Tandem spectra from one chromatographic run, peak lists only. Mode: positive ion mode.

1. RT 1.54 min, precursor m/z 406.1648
116.0167 4, 145.0285 7
156.0850 11, 157.0686 6
162.0228 19, 162.0558 10
174.0949 12, 177.0548 28
179.0505 8, 216.0700 7
233.0269 5, 259.1122 100
260.1152 12, 261.1068 5
277.1244 7, 331.1351 9
406.1649 46

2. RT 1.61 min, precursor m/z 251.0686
85.0260 15, 86.0277 13
86.0711 12, 88.0362 14
91.0399 15, 107.0479 11
120.0799 12, 123.0444 12
123.0827 12, 125.0651 14
135.0238 11, 143.0896 12
147.1115 13, 157.1072 16
158.9971 27, 159.0359 17
162.0436 12, 169.0348 13
171.0789 13, 173.0946 12
177.0540 24, 191.0445 17
200.1388 16, 207.9517 14
238.0788 16, 240.0890 12
245.0609 12, 251.0685 100

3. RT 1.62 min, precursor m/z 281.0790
83.0499 19, 84.0818 22
97.0283 17, 103.0416 22
120.0436 100, 120.0784 35
126.0560 21, 129.0644 16
138.0546 30, 145.0374 28
145.0667 17, 146.0611 19
147.0409 28, 149.0628 26
158.9992 20, 177.0567 20
194.1219 23, 203.1452 17
217.9812 17, 219.0686 17
224.0764 19, 232.0103 24
236.0966 20, 252.9978 25
262.1100 21, 263.0761 17
264.0868 53, 265.1662 17

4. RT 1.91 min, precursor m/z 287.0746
104.0459 5, 105.0312 5
117.0759 6, 124.0761 5
132.0681 5, 136.9900 5
147.0443 5, 160.9984 5
162.0575 6, 174.1257 5
176.0470 8, 179.1728 5
196.0722 5, 205.1205 5
211.0558 6, 211.0844 5
229.0871 19, 233.1100 6
234.9962 6, 239.1296 6
243.1767 6, 245.0657 6
252.1172 5, 254.0829 5
265.0828 10, 272.1350 11
285.1938 7, 287.0740 100

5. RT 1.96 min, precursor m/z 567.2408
132.0440 5, 202.0956 4
207.0671 3, 230.0940 5
257.1031 4, 259.1190 58
260.1213 11, 277.1302 9
284.1134 22, 285.1139 3
302.1243 15, 319.1400 4
379.1614 6, 421.1772 9
439.1822 26, 440.1866 6
463.1908 10, 481.2051 74
482.2079 20, 567.2408 100

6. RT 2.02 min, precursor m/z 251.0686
86.0364 9, 86.0983 10
121.0313 14, 128.0430 12
146.0604 13, 155.0845 14
157.1042 9, 157.9688 9
159.0832 8, 160.0866 9
161.0653 13, 162.0365 11
166.0496 11, 170.0768 12
174.0488 10, 180.1407 13
189.1280 10, 199.1472 10
202.0680 9, 217.1571 11
230.0960 9, 231.0593 10
232.1111 10, 234.9678 9
244.0795 12, 244.1471 11
245.1496 9, 251.0704 100

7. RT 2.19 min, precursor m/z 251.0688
79.0546 31, 80.9915 17
82.0348 20, 86.0370 18
93.0707 30, 119.0465 14
120.0443 15, 127.0366 22
138.0877 14, 155.0705 30
158.9946 18, 168.0594 17
174.0658 15, 179.0706 14
181.1614 19, 184.0966 16
193.0744 14, 196.0609 16
199.0573 22, 205.0838 17
206.0871 15, 207.1092 30
214.0762 15, 214.1088 15
215.0968 20, 221.0733 22
235.1683 19, 251.0687 100

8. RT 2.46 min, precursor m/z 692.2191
128.0702 10, 136.0760 16
175.0412 14, 177.0573 8
207.0646 14, 281.1056 13
299.1178 9, 307.0597 11
335.0929 9, 337.0716 9
347.0884 11, 348.1216 9
349.0738 8, 365.1005 18
391.0828 10, 394.1263 16
397.1414 8, 409.0992 8
440.1344 65, 441.1354 14
524.1481 13, 542.1678 32
643.2482 8, 645.2460 10
676.2677 9, 677.2807 12
689.2718 10, 692.2233 100

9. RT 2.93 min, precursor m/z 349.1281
84.0793 4, 99.0788 4
122.0583 6, 142.0204 4
142.9996 6, 146.0423 4
155.0298 4, 163.0770 4
164.0732 13, 167.0748 7
180.0833 4, 182.0807 25
188.0395 6, 207.0363 4
208.0719 4, 245.1166 40
253.1366 6, 307.1262 4
310.1067 4, 313.0856 5
314.2765 4, 323.1295 4
329.1393 4, 330.2646 4
332.0536 4, 347.0705 9
347.1471 5, 349.1323 100

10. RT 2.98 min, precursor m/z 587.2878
120.0815 24, 147.0435 24
149.0928 17, 165.0930 16
174.0919 19, 175.0393 34
177.0546 37, 187.1131 16
188.1456 15, 197.0961 15
199.0385 29, 205.1230 18
207.0650 93, 218.1175 53
233.0247 25, 236.1093 17
255.1391 15, 273.1499 40
327.1531 25, 328.1618 17
336.1388 18, 380.1721 82
409.0664 17, 502.1991 35
570.2538 15, 585.1243 55
585.2126 54, 587.2822 100

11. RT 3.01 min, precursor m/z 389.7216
86.0961 47, 97.1033 11
127.0328 11, 151.0789 11
162.1014 11, 163.0744 25
176.0432 12, 177.0531 12
185.1049 14, 187.0636 10
213.0471 13, 219.1060 16
231.0662 13, 260.0998 11
268.0649 10, 298.1705 12
307.0841 14, 340.7197 14
341.2016 12, 351.2170 11
353.7125 13, 354.2045 31
369.1618 16, 375.7231 36
376.2272 18, 381.2264 16
387.1555 12, 389.7249 100

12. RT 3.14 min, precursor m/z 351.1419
86.1014 4, 101.0492 4
109.0257 7, 127.0011 20
159.1166 4, 165.0461 4
175.0772 4, 188.0453 4
209.0737 4, 247.1302 100
248.1384 5, 317.1063 5
329.2644 5, 332.0815 7
349.1425 30, 351.1447 68

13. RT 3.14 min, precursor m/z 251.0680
81.0330 22, 83.0894 11
85.0300 12, 105.0149 15
105.0358 8, 109.0665 10
111.0079 24, 114.0580 10
115.0378 11, 119.0853 22
128.0445 11, 136.1115 13
145.1004 12, 147.1147 7
148.1263 16, 153.1285 9
159.1159 15, 163.1530 14
166.0512 24, 166.0889 11
175.1536 14, 187.0578 15
189.0962 19, 194.0523 11
211.0703 8, 219.0171 15
245.0074 8, 251.0713 100

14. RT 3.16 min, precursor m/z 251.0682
82.0735 17, 84.9636 19
109.1021 16, 111.0476 15
114.0535 17, 120.0388 20
122.0997 20, 128.0621 17
139.1488 16, 145.1069 11
162.0762 17, 166.0500 26
176.1133 17, 181.1074 14
183.0357 22, 184.1236 20
188.1106 13, 191.0219 13
193.0822 18, 205.1558 20
210.0499 18, 214.0511 12
217.1517 16, 228.0441 16
229.0689 15, 233.1947 18
238.9560 12, 251.0661 100

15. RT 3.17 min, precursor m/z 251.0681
81.0686 16, 85.0275 20
86.0301 26, 121.0258 25
124.9918 17, 127.0477 20
129.0406 20, 132.9997 16
133.1036 27, 144.0404 18
144.9650 26, 147.0872 24
157.0182 21, 163.1143 22
166.0516 100, 170.9967 24
182.0480 36, 184.9741 18
187.0139 28, 189.1286 22
195.0659 28, 197.0622 27
204.0829 25, 205.1231 25
211.1066 25, 227.0919 24
230.0817 25, 237.0603 21

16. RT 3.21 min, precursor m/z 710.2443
125.0607 18, 127.0386 13
137.0632 15, 149.0951 11
153.0541 57, 175.0392 18
175.0747 13, 177.0549 22
201.0528 15, 207.0659 100
233.0623 14, 251.0623 13
265.0852 18, 271.1269 12
273.1470 14, 293.0775 16
321.0814 15, 325.1088 13
353.1005 63, 355.1163 13
367.2508 20, 440.1397 14
468.1274 41, 469.1416 18
500.1595 33, 501.1635 11
530.1660 27, 708.2943 13

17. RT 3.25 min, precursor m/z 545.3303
203.0533 5, 207.0665 5
258.0521 16, 286.0474 31
301.0706 100, 302.0757 10
365.2666 6, 367.2832 9
543.3104 6, 545.3322 27

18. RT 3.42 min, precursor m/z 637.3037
207.0658 17, 219.1014 11
316.0578 41, 317.0616 8
331.0820 100, 332.0867 24
368.2830 6, 389.2502 8
417.2452 5, 551.3068 15
552.3105 5, 593.3145 38
594.3184 12, 633.3486 4
634.3511 26, 635.3546 14
637.3055 69

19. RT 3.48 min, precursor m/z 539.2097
167.0348 4, 273.1483 3
281.0779 9, 282.0834 3
391.1764 2, 393.1534 5
435.1661 6, 436.1704 2
453.1735 59, 454.1759 16
455.1852 3, 539.2096 100

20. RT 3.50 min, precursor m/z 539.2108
83.0473 2, 97.0628 3
107.0856 3, 127.0418 2
149.0257 2, 167.0361 4
203.1069 2, 207.0624 2
270.2173 2, 271.1324 3
281.0799 23, 282.0808 2
288.0846 4, 289.0983 4
299.0959 4, 349.1388 3
393.1506 7, 435.1630 5
451.1928 2, 453.1733 49
454.1778 11, 497.2298 3
536.1779 4, 536.2234 3
537.1732 2, 537.2677 6
539.2120 100

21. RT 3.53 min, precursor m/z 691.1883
119.0497 6, 147.0424 12
175.0383 25, 177.0554 5
207.0655 100, 208.0688 12
367.0823 4, 689.1700 11

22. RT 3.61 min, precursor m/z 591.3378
119.0482 6, 121.1005 5
147.0448 6, 175.0396 30
176.0421 4, 207.0655 100
208.0694 11, 305.2459 6
369.1172 8, 589.2689 5

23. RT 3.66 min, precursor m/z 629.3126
127.0417 2, 133.1039 3
135.1183 3, 149.0556 2
167.0698 6, 175.0391 2
207.0652 10, 209.0807 5
245.0646 2, 273.1552 2
289.0547 12, 361.2298 3
363.2533 14, 364.2557 5
365.2648 2, 381.2601 12
383.2780 6, 525.2464 3
543.3063 5, 544.3150 3
545.3316 3, 585.3251 28
586.3282 6, 587.3298 10
613.3156 3, 627.1966 2
627.3001 5, 629.3138 100

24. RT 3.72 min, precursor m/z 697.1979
127.0374 4, 333.0605 11
343.0469 5, 361.0526 14
376.0791 6, 389.1262 9
391.1028 100, 392.1074 23
695.3474 7

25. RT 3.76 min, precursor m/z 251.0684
82.0380 9, 83.0121 12
105.0334 14, 119.0151 9
121.0998 14, 128.0432 13
129.0204 20, 153.0680 12
156.0384 11, 159.1181 13
168.1016 8, 169.0864 7
172.0908 8, 172.1243 8
175.0750 8, 177.1098 11
177.1299 12, 181.1168 11
191.1078 23, 205.1195 7
221.1160 6, 251.0681 100

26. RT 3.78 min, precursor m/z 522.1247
207.0657 4, 231.0516 8
259.2116 5, 265.0845 5
274.0712 100, 275.0764 18
522.1251 64

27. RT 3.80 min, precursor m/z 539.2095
85.0301 3, 145.1038 3
147.0871 3, 173.1303 3
187.1481 3, 199.1518 3
207.0665 3, 273.0604 4
275.2018 5, 281.0795 27
282.0852 11, 288.0879 17
290.0896 3, 293.2099 6
299.1082 4, 391.1713 6
393.1489 5, 409.1825 5
417.2598 3, 435.1612 4
453.1737 48, 454.1793 9
455.1768 4, 477.2897 3
536.1447 5, 537.1472 4
537.2762 3, 539.2115 100

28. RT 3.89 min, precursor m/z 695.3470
121.0656 8, 127.0379 13
145.0316 11, 177.0552 31
178.0504 13, 207.0651 27
271.1324 17, 273.1492 28
274.1472 10, 328.1582 59
329.1550 12, 367.1212 14
383.6847 20, 384.1816 21
391.1026 58, 392.1101 16
411.2795 8, 417.2045 9
447.2915 16, 591.3364 9
609.3509 21, 649.3402 8
651.3691 35, 652.3586 27
692.3550 10, 693.2984 14
693.3869 8, 695.3462 100

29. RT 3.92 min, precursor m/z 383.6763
130.0641 2, 136.0753 1
177.0533 1, 177.1033 1
213.0556 1, 244.0999 1
260.1193 1, 280.1152 1
302.1418 1, 309.1285 1
313.1431 5, 314.1400 2
326.1526 1, 340.1635 1
341.6800 1, 355.1667 1
359.6644 1, 360.6767 2
361.1724 2, 362.1838 2
368.6726 4, 369.1729 2
369.6759 3, 370.1827 1
374.6679 12, 375.1723 6
375.6687 1, 383.6765 100

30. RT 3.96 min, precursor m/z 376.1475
130.0657 28, 131.0678 3
170.0602 5, 269.1083 2
317.0635 1, 362.1469 4
367.1408 2, 369.0895 1
376.1484 100

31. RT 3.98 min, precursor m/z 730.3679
131.0478 10, 159.0929 17
175.0418 7, 185.0933 8
195.1079 7, 207.0668 23
256.1422 9, 282.1479 20
284.1374 12, 328.1468 8
375.1809 11, 376.1463 45
377.1478 10, 381.1902 10
403.1849 8, 446.2112 9
474.2185 10, 579.2650 11
587.3226 13, 636.2851 10
685.3445 26, 686.3489 23
707.3294 54, 708.3345 13
713.3434 100, 714.3418 52
715.3535 14, 728.3962 36

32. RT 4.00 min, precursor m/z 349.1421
83.0487 8, 95.0861 6
98.9755 5, 105.0425 6
119.0538 7, 121.0662 5
122.0639 8, 151.0412 7
155.0887 9, 173.0957 9
180.0646 6, 184.0821 6
188.1511 5, 207.0751 5
210.0792 5, 218.0783 6
229.1029 6, 275.0728 5
275.1987 5, 292.2274 5
293.1079 5, 303.0926 6
307.0524 5, 326.2271 8
329.1578 5, 333.1434 6
344.7389 5, 349.1451 100

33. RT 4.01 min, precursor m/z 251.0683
86.0279 5, 109.1006 5
128.0272 7, 134.0612 5
145.1021 3, 147.1186 4
148.1111 7, 149.1331 4
153.0221 9, 164.0751 5
185.0806 5, 186.9500 4
187.0466 6, 189.0504 6
195.0498 5, 204.1371 4
222.1464 5, 223.0939 8
227.0555 6, 235.0598 3
251.0703 100

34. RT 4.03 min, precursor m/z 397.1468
99.9765 5, 109.1056 6
139.0753 6, 153.0595 5
155.0959 5, 165.0684 6
187.1097 7, 195.0284 5
199.1042 6, 201.1150 5
206.0743 6, 207.0630 7
233.1317 6, 259.1595 6
276.1194 5, 283.1557 8
292.2228 5, 310.1377 6
325.1279 18, 326.1212 7
332.0465 6, 336.1338 6
338.1357 6, 343.1847 5
365.1216 6, 381.0693 6
395.2236 5, 397.1460 100

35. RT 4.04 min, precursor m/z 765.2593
105.0711 26, 122.1096 33
125.0620 62, 137.0579 57
144.0927 29, 145.0999 72
147.0457 33, 151.0753 27
159.1206 39, 163.1114 36
167.0687 33, 169.0992 28
173.0943 44, 187.1092 36
191.0702 34, 191.1043 36
205.1254 68, 207.1362 36
209.1165 48, 215.1062 34
216.1128 37, 233.1207 62
251.1308 100, 287.1129 29
381.0973 86, 762.3771 36
763.4045 26, 763.4468 28

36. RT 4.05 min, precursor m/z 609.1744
127.0389 5, 207.0672 8
242.0813 30, 242.1188 4
249.0625 5, 259.2447 4
287.2393 7, 301.0677 4
305.2478 12, 349.1397 15
366.0710 10, 367.0729 5
381.0959 100, 382.0984 22
535.2836 5, 553.3002 6

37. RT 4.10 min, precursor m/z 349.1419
95.0826 7, 98.9758 6
99.0432 7, 123.0508 6
157.0993 6, 159.0456 7
161.0045 7, 165.0907 7
176.0370 6, 188.1156 9
201.0512 5, 214.1520 6
225.1057 6, 234.1556 7
256.8073 6, 273.1286 6
275.2104 12, 290.0293 6
292.2292 8, 321.0285 6
321.0960 6, 326.0634 8
330.1368 7, 333.1496 8
336.0453 7, 343.2094 6
347.0787 7, 349.1399 100

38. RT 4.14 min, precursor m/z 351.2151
133.1003 1, 138.0854 1
173.1307 2, 187.1109 1
203.1539 1, 208.1165 1
333.2080 1, 348.9549 1
349.0913 1, 349.1395 23
349.2810 1, 351.2151 100

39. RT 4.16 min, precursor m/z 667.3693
145.1022 39, 146.1048 21
157.1028 30, 173.1322 18
177.0526 18, 195.1168 35
219.1399 21, 223.1445 18
265.1991 21, 273.1915 19
288.0826 23, 309.1682 100
325.2154 47, 335.2440 20
345.2372 18, 371.2603 17
381.0964 72, 389.0948 31
395.2598 34, 404.1145 26
413.2693 57, 419.1326 43
420.1417 18, 429.2312 21
449.3130 37, 467.3134 22
489.2544 34, 535.2900 19

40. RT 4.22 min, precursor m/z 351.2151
83.0882 11, 95.0876 10
109.0282 10, 123.0803 12
129.0678 13, 135.1180 12
156.0717 8, 156.1076 10
193.0900 10, 227.0712 10
229.0869 13, 233.0968 10
233.1901 10, 235.1300 9
251.0874 9, 287.1674 10
290.1538 14, 293.1424 13
306.2106 13, 330.1176 11
332.0999 12, 333.1681 10
334.0554 10, 349.0845 10
349.1425 100, 349.2057 9
349.2365 15, 351.2159 94

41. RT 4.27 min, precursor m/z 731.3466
117.0906 3, 123.1172 3
127.0376 3, 163.1504 4
175.0382 3, 175.1336 9
176.0418 3, 177.0549 5
190.0625 4, 203.1448 3
207.0652 13, 221.0793 12
233.1732 5, 270.1810 3
289.2572 3, 345.1006 3
347.0801 3, 402.6878 6
403.1942 9, 457.2066 5
483.3578 16, 484.3563 3
569.2897 3, 611.2415 3
728.3202 4, 729.3319 9
729.4277 3, 731.3459 100

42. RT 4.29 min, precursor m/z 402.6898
130.0647 16, 131.0478 1
170.0583 3, 226.1016 1
227.0538 1, 239.0713 1
253.1154 1, 256.0755 1
259.1276 1, 288.0814 1
288.1346 1, 304.1333 1
312.1439 1, 323.1505 1
324.1638 1, 338.1658 1
339.1630 2, 339.6641 1
340.6691 1, 353.1657 2
355.1595 1, 362.1529 1
380.1859 1, 388.6925 3
389.1930 3, 393.6847 2
394.1934 1, 402.6894 100

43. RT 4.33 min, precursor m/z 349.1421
95.0857 5, 107.0873 5
145.0633 7, 159.1161 4
160.1190 5, 171.0048 4
186.9678 4, 196.0146 5
197.1370 9, 215.0332 4
228.1627 5, 233.1916 52
234.1931 11, 247.1343 4
261.0460 6, 271.0665 4
272.0451 5, 274.2440 4
315.1455 6, 317.0707 4
321.1404 5, 321.8383 7
326.0857 5, 332.0504 8
333.0858 11, 343.2155 6
347.0728 18, 349.1435 100

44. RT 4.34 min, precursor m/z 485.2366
105.0163 6, 127.0379 6
132.0452 4, 145.0682 6
162.9987 4, 163.0513 5
169.1028 4, 205.0502 5
205.0618 4, 205.1605 4
219.1773 4, 229.0832 11
239.1760 4, 259.1017 40
304.0746 4, 333.1860 4
334.1159 4, 338.1083 4
381.0619 4, 381.2041 6
382.1907 6, 399.1968 75
400.2092 13, 401.2077 4
450.9058 4, 473.1832 4
483.2932 7, 485.2373 100

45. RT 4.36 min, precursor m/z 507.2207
99.0452 10, 105.0710 12
119.0846 11, 127.0401 11
140.0689 8, 171.1026 8
200.0769 8, 229.0847 26
235.0997 10, 251.0708 60
252.0739 9, 259.0972 29
260.1007 22, 269.0802 10
271.0423 10, 277.1732 10
281.0791 100, 282.0794 26
289.0536 19, 291.2733 11
299.0933 13, 309.2875 10
347.2288 17, 421.2195 8
452.2385 10, 489.2006 9
490.2140 10, 507.2202 88

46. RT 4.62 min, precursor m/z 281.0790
105.0703 8, 120.0880 8
125.0612 7, 128.0644 10
131.0478 5, 135.0998 10
145.0521 6, 153.1606 7
182.9929 7, 191.0347 9
191.1014 8, 192.0844 8
192.1413 11, 193.1204 9
207.1725 11, 208.9681 8
209.2428 5, 216.0336 11
216.1186 7, 219.1154 8
229.0860 10, 240.2440 7
241.0520 9, 247.2458 10
259.0982 9, 259.2044 7
265.1330 6, 281.0822 100

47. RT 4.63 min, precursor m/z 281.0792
81.0350 11, 81.0602 11
84.9614 10, 99.9768 7
100.0503 12, 113.0953 10
121.0275 11, 124.0786 8
126.0975 10, 131.0013 11
133.0945 7, 137.0624 14
137.1341 6, 146.0733 8
150.0983 6, 152.9955 8
163.0471 12, 167.0490 10
179.1500 7, 181.9822 10
182.1876 6, 195.2122 14
202.8729 11, 209.0891 9
239.1075 21, 249.2082 8
261.1206 14, 281.0808 100

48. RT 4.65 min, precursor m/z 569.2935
105.0197 4, 124.1274 2
137.0582 2, 137.1000 2
138.0619 2, 144.0788 3
145.1030 2, 173.0950 2
177.0577 2, 180.0832 2
181.0439 2, 189.1782 2
221.1176 2, 230.0783 2
237.1456 2, 251.0954 2
259.0711 2, 287.0778 2
301.0734 4, 324.2589 2
345.2407 6, 376.1481 2
387.1163 2, 404.4474 2
443.1790 2, 457.2025 3
567.2776 10, 569.2937 100

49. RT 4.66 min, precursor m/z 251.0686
81.0717 8, 93.0691 6
120.9919 7, 135.1197 5
155.0486 4, 158.0884 8
172.0907 8, 189.1660 8
194.0943 7, 196.0725 9
203.0258 12, 205.1164 6
207.1451 9, 214.0566 9
219.1045 12, 220.0909 4
232.1359 7, 235.0998 5
251.0660 100

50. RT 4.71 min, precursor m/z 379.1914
95.0100 14, 158.9721 4
159.0101 100, 160.0159 8
161.0008 4, 244.1531 4
313.1477 11, 379.1940 7

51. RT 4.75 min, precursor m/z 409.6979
130.0652 19, 131.0689 2
168.0335 2, 170.0615 2
254.1346 1, 292.1331 1
301.0767 2, 319.1473 2
331.6665 3, 339.1451 1
343.1622 1, 345.1656 3
345.6635 1, 354.1921 1
360.1840 7, 360.6740 1
361.2029 3, 369.0970 1
370.1010 2, 374.1836 2
374.6816 2, 378.1125 2
380.1348 1, 387.1809 3
395.7034 3, 400.6897 2
402.7038 2, 409.6979 100

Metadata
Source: Citrus sinensis
Mass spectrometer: maXis 4G
Study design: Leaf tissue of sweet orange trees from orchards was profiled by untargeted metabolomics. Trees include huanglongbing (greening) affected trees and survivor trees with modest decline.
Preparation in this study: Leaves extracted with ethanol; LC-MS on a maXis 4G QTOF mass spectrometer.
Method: maXis 4G LC-MS
Extract: ethanol
Material: leaf
Data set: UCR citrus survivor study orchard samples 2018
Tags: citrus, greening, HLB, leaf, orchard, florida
